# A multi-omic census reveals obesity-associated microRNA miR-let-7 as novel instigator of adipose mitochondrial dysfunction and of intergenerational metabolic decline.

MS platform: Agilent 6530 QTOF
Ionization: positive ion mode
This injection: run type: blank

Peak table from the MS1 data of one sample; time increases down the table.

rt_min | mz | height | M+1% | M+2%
4.87 | 251.185 | 1.7e3 | - | -
4.87 | 477.132 | 1.3e3 | - | -
4.87 | 471.069 | 1.1e3 | - | -
4.87 | 129.072 | 9.9e2 | - | -
4.87 | 833.251 | 2.4e3 | - | -
4.87 | 447.041 | 8.7e2 | - | -
4.88 | 464.182 | 2.1e3 | 28 | -
4.88 | 257.078 | 1.2e3 | - | -
4.88 | 759.149 | 1.2e3 | - | -
4.88 | 202.526 | 1.1e3 | - | -
4.88 | 711.121 | 1.1e3 | - | -
4.88 | 93.069 | 1.1e3 | - | -
4.88 | 742.199 | 1.0e3 | - | -
4.88 | 695.147 | 7.8e2 | - | -
4.88 | 538.158 | 2.7e3 | - | -
4.88 | 750.151 | 2.2e3 | 44 | 22
4.88 | 293.136 | 2.0e3 | - | -
4.88 | 763.169 | 1.9e3 | - | -
4.88 | 796.154 | 1.8e3 | 48 | -
4.88 | 213.053 | 1.2e3 | - | -
4.88 | 632.300 | 1.1e3 | - | -
4.88 | 418.049 | 8.0e2 | - | -
4.89 | 169.026 | 3.4e3 | - | -
4.89 | 147.079 | 2.9e3 | - | -
4.89 | 753.156 | 2.6e3 | - | -
4.89 | 637.259 | 1.8e3 | 46 | -
4.89 | 105.045 | 1.2e3 | - | -
4.89 | 413.039 | 1.0e3 | - | -
4.89 | 253.144 | 9.9e2 | - | -
4.89 | 468.200 | 9.4e2 | - | -
4.90 | 209.119 | 2.2e3 | - | -
4.90 | 187.046 | 2.1e3 | 27 | -
4.90 | 403.046 | 1.7e3 | - | -
4.90 | 404.043 | 1.5e3 | - | -
4.90 | 103.055 | 1.2e3 | - | -
4.90 | 775.141 | 7.3e2 | - | -
4.90 | 446.041 | 2.8e3 | - | -
4.90 | 203.526 | 2.7e3 | - | -
4.90 | 544.250 | 2.4e3 | 34 | -
4.90 | 202.025 | 1.0e3 | - | -
4.90 | 409.038 | 9.6e2 | - | -
4.90 | 716.132 | 8.9e2 | - | -
4.90 | 188.046 | 8.7e2 | - | -
4.91 | 95.086 | 2.2e3 | - | -
4.91 | 475.134 | 1.7e3 | - | -
4.91 | 195.539 | 1.5e3 | - | -
4.91 | 519.160 | 1.1e3 | - | -
4.91 | 453.152 | 2.0e3 | - | -
4.91 | 767.175 | 1.6e3 | 50 | -
4.91 | 490.183 | 1.4e3 | - | -
4.91 | 362.252 | 1.0e3 | - | -
4.92 | 521.156 | 2.0e3 | - | -
4.92 | 473.029 | 1.2e3 | - | -
4.92 | 676.332 | 1.1e3 | - | -
4.92 | 411.059 | 1.8e3 | - | -
4.92 | 485.204 | 1.0e3 | - | -
4.93 | 263.075 | 2.2e3 | - | -
4.93 | 631.187 | 1.4e3 | - | -
4.93 | 178.124 | 1.0e3 | - | -
4.93 | 471.066 | 9.5e2 | - | -
4.93 | 130.046 | 7.8e2 | - | -
4.93 | 354.154 | 2.6e3 | - | -
4.93 | 419.318 | 1.0e3 | - | -
4.93 | 91.504 | 8.1e2 | - | -
4.93 | 174.184 | 7.8e2 | - | -
4.93 | 159.968 | 7.4e2 | - | -
4.94 | 317.139 | 3.2e3 | 27 | -
4.94 | 277.144 | 2.0e3 | - | -
4.94 | 140.068 | 2.0e3 | - | -
4.94 | 223.989 | 1.5e3 | - | -
4.94 | 84.960 | 1.1e3 | - | -
4.94 | 195.994 | 1.0e3 | - | -
4.94 | 266.140 | 1.0e3 | - | -
4.94 | 110.012 | 9.8e2 | - | -
4.94 | 139.963 | 7.9e2 | - | -
4.95 | 456.198 | 3.5e3 | 29 | -
4.95 | 101.079 | 1.9e3 | - | -
4.95 | 97.969 | 1.7e3 | - | -
4.95 | 102.013 | 1.5e3 | - | -
4.95 | 267.157 | 1.2e3 | - | -
4.95 | 619.115 | 1.0e3 | - | -
4.95 | 497.185 | 9.9e2 | - | -
4.95 | 456.202 | 2.4e3 | 42 | -
4.95 | 167.011 | 1.9e3 | - | -
4.95 | 663.137 | 1.6e3 | - | -
4.95 | 179.991 | 1.3e3 | - | -
4.95 | 116.977 | 1.3e3 | - | -
4.95 | 109.075 | 1.1e3 | - | -
4.95 | 90.010 | 1.0e3 | - | -
4.95 | 151.035 | 7.8e2 | - | -
4.95 | 149.988 | 7.5e2 | - | -
4.96 | 387.120 | 1.5e3 | - | -
4.96 | 921.298 | 2.5e3 | - | -
4.96 | 799.177 | 2.3e3 | - | -
4.96 | 391.284 | 1.1e3 | - | -
4.97 | 438.119 | 1.2e3 | - | -
4.97 | 224.038 | 1.0e3 | - | -
4.97 | 834.565 | 9.8e2 | - | -
4.97 | 604.198 | 2.9e3 | 71 | -
4.97 | 745.260 | 2.7e3 | 33 | -
